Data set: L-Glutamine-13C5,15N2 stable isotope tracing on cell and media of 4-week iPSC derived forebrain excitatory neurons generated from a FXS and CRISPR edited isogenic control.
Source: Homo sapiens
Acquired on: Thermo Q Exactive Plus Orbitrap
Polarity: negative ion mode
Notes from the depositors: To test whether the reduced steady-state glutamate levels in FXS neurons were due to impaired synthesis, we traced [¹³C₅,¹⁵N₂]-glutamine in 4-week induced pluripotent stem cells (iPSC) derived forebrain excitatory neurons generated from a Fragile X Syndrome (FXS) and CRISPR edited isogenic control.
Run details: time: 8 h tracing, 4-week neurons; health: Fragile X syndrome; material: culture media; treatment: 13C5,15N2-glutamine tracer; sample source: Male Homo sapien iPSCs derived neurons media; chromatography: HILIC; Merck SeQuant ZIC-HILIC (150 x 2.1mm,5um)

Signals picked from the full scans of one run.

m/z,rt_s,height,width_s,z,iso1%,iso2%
229.109,358,2.0e5,4,-,-,-
238.109,358,1.9e5,13,-,-,-
84.044,358,1.9e5,29,-,-,-
209.068,358,1.8e5,6,-,-,-
185.070,358,1.7e5,7,-,-,-
242.079,358,1.6e5,9,-,-,-
156.041,358,1.4e5,7,-,-,-
286.106,358,1.3e5,10,-,-,-
228.100,358,1.3e5,4,-,-,-
291.112,358,1.3e5,16,-,-,-
254.069,358,1.2e5,4,-,-,-
278.116,358,2.3e5,54,1,9,-
276.101,358,1.9e5,17,1,15,-
224.058,358,1.9e5,23,-,-,-
234.063,358,1.5e5,6,-,-,-
156.056,359,9.8e5,59,-,-,-
191.093,359,8.2e5,31,-,-,-
142.040,359,7.9e5,34,-,-,-
176.082,359,7.8e5,40,-,-,-
158.071,359,7.6e5,33,-,-,-
176.046,359,7.4e5,54,-,-,-
193.072,359,7.1e5,54,-,-,-
151.050,359,6.9e5,56,-,-,-
143.035,359,6.9e5,49,-,-,-
151.062,359,6.7e5,47,-,-,-
127.050,359,6.6e5,49,-,-,-
73.016,359,6.4e5,43,-,-,-
135.019,359,6.3e5,46,-,-,-
162.030,359,6.0e5,33,-,-,-
176.057,359,5.9e5,34,-,-,-
203.057,359,5.6e5,42,-,-,-
218.068,359,4.9e5,36,-,-,-
223.074,359,4.8e5,16,1,4,-
180.077,359,4.7e5,54,-,-,-
212.057,359,4.5e5,42,-,-,-
189.041,359,4.5e5,42,-,-,-
115.050,359,4.3e5,54,-,-,-
257.116,359,4.0e5,26,1,6,-
220.084,359,3.6e5,7,-,-,-
141.066,359,3.6e5,57,-,-,-
178.073,359,3.5e5,54,-,-,-
125.071,359,3.5e5,42,-,-,-
192.077,359,3.5e5,33,-,-,-
182.056,359,3.1e5,34,-,-,-
108.032,359,3.1e5,34,-,-,-
155.045,359,3.0e5,32,-,-,-
119.048,359,3.0e5,30,-,-,-
152.082,359,2.7e5,50,-,-,-
129.045,359,2.4e5,34,-,-,-
175.098,359,2.3e5,27,-,-,-
167.045,359,2.1e5,49,-,-,-
205.109,359,2.0e5,23,-,-,-
248.079,359,1.9e5,26,-,-,-
263.105,359,1.8e5,40,1,18,15
160.087,359,1.8e5,19,-,-,-
310.143,359,1.4e5,11,-,-,-
306.111,359,1.3e5,6,1,14,-
261.111,359,1.2e5,13,-,-,-
244.084,361,4.2e5,37,-,-,-
294.111,361,2.6e5,29,1,8,-
265.085,361,1.8e5,37,1,11,-
228.052,361,1.5e5,10,-,-,-
321.122,361,1.4e5,14,-,-,-
229.092,361,1.2e5,6,-,-,-
250.094,361,1.2e5,4,-,-,-
221.154,364,1.4e5,4,-,-,-
139.050,365,9.8e5,49,-,-,-
135.030,365,9.6e5,26,-,-,-
155.035,365,9.6e5,43,-,-,-
147.030,365,9.5e5,54,-,-,-
146.054,365,8.5e5,31,-,-,-
165.077,365,8.3e5,57,-,-,-
162.078,365,8.1e5,53,-,-,-
204.089,365,7.8e5,42,-,-,-
158.035,365,7.8e5,50,-,-,-
118.004,365,7.5e5,24,-,-,-
100.039,365,7.1e5,50,-,-,-
104.024,365,7.0e5,40,-,-,-
226.073,365,6.6e5,20,-,-,-
100.998,365,5.5e5,17,-,-,-
79.029,365,5.3e5,46,-,-,-
144.019,365,5.3e5,24,-,-,-
213.078,365,5.0e5,50,-,-,-
227.105,365,4.5e5,26,-,-,-
165.041,365,4.4e5,31,-,-,-
141.030,365,3.9e5,37,-,-,-
207.088,365,3.9e5,24,-,-,-
136.014,365,3.7e5,26,-,-,-
174.041,365,3.6e5,26,-,-,-
215.068,365,3.5e5,39,-,-,-
149.082,365,3.4e5,57,-,-,-
186.067,365,3.4e5,42,-,-,-
181.051,365,3.2e5,31,-,-,-
167.057,365,3.2e5,26,-,-,-
126.019,365,3.2e5,34,-,-,-
268.096,365,3.0e5,33,-,-,-
226.110,365,2.9e5,27,-,-,-
92.013,365,2.7e5,33,-,-,-
221.104,365,2.7e5,52,-,-,-
129.030,365,2.6e5,19,-,-,-
273.111,365,2.6e5,10,-,-,-
148.014,365,2.5e5,23,-,-,-
103.029,365,2.4e5,42,-,-,-
199.098,365,2.3e5,52,-,-,-
211.062,365,2.2e5,21,-,-,-
179.093,365,2.2e5,56,-,-,-
144.043,365,2.1e5,22,-,-,-
233.068,365,2.0e5,16,-,-,-
308.127,365,2.0e5,39,-,-,-
290.116,365,1.9e5,21,-,-,-
195.052,365,1.8e5,6,-,-,-
197.046,365,1.7e5,34,-,-,-
192.052,365,1.7e5,13,-,-,-
166.025,365,1.6e5,7,-,-,-
310.106,365,1.5e5,7,-,-,-
227.057,365,1.3e5,6,-,-,-
255.064,365,1.3e5,4,-,-,-
272.079,365,1.3e5,4,-,-,-
351.133,365,1.3e5,4,-,-,-
245.105,365,1.2e5,6,-,-,-
188.057,367,9.6e5,34,-,-,-
178.061,367,9.0e5,42,-,-,-
160.062,367,8.5e5,24,-,-,-
200.057,367,8.5e5,26,-,-,-
119.060,367,8.1e5,60,-,-,-
211.073,367,8.1e5,42,-,-,-
199.062,367,7.4e5,42,-,-,-
230.105,367,6.7e5,26,-,-,-
177.041,367,6.3e5,34,-,-,-
115.029,367,5.8e5,34,-,-,-
217.073,367,5.4e5,39,-,-,-
201.089,367,5.4e5,49,-,-,-
149.035,367,4.9e5,54,-,-,-
148.062,367,4.9e5,43,-,-,-
147.055,367,4.8e5,51,-,-,-
197.083,367,4.5e5,30,-,-,-
190.062,367,4.5e5,49,-,-,-
154.061,367,4.4e5,59,-,-,-
219.088,367,4.3e5,26,-,-,-
121.028,367,4.2e5,11,-,-,-
95.060,367,3.9e5,60,-,-,-
131.043,367,3.5e5,34,-,-,-
123.066,367,3.4e5,47,-,-,-
121.059,367,3.3e5,26,-,-,-
135.038,367,3.3e5,26,-,-,-
227.068,367,3.2e5,20,-,-,-
164.057,367,3.2e5,17,-,-,-
214.109,367,3.1e5,40,-,-,-
134.054,367,2.7e5,31,-,-,-
168.077,367,2.6e5,30,-,-,-
189.089,367,2.5e5,36,-,-,-
208.062,367,2.5e5,59,-,-,-
139.014,367,2.5e5,24,-,-,-
148.070,367,2.3e5,56,-,-,-
139.061,367,2.3e5,32,-,-,-
221.068,367,2.3e5,17,-,-,-
280.096,367,2.2e5,39,-,-,-
156.031,367,2.2e5,23,-,-,-
174.030,367,2.2e5,47,-,-,-
85.039,367,2.2e5,19,-,-,-
284.127,367,2.0e5,17,-,-,-
203.068,367,1.9e5,17,-,-,-
225.078,367,1.8e5,7,-,-,-
256.121,367,1.7e5,37,-,-,-
162.041,367,1.6e5,9,-,-,-
297.111,367,1.6e5,7,-,-,-
232.120,367,1.5e5,8,-,-,-
312.122,367,1.5e5,9,-,-,-
260.078,367,1.5e5,54,-,-,-
305.127,367,1.5e5,27,-,-,-
247.095,367,1.4e5,6,-,-,-
250.074,367,1.2e5,4,-,-,-
255.100,367,6.7e5,26,-,-,-
242.105,367,5.7e5,26,-,-,-
239.105,367,5.6e5,20,1,19,-
241.084,367,5.6e5,26,-,-,-
269.116,367,4.1e5,9,1,8,-
282.111,367,3.4e5,17,1,6,-
266.116,367,3.3e5,17,1,6,-
270.111,367,2.7e5,21,-,-,-
231.089,367,2.7e5,24,-,-,-
242.068,367,2.5e5,10,-,-,-
283.132,367,1.8e5,11,-,-,-
236.094,367,1.8e5,37,-,-,-
235.083,367,1.7e5,9,-,-,-
243.063,367,1.3e5,11,-,-,-
140.046,368,7.2e5,47,-,-,-
188.082,368,3.3e5,42,-,-,-
186.041,368,3.2e5,32,-,-,-
231.100,368,2.7e5,10,-,-,-
238.085,368,2.7e5,17,-,-,-
245.116,368,2.3e5,9,-,-,-
181.072,368,2.2e5,36,-,-,-
198.042,368,2.2e5,9,-,-,-
209.067,368,2.2e5,14,-,-,-
190.081,368,2.2e5,31,-,-,-
173.065,368,2.2e5,24,-,-,-
215.105,368,2.1e5,34,-,-,-
217.109,368,2.1e5,32,-,-,-
300.122,368,1.7e5,9,-,-,-
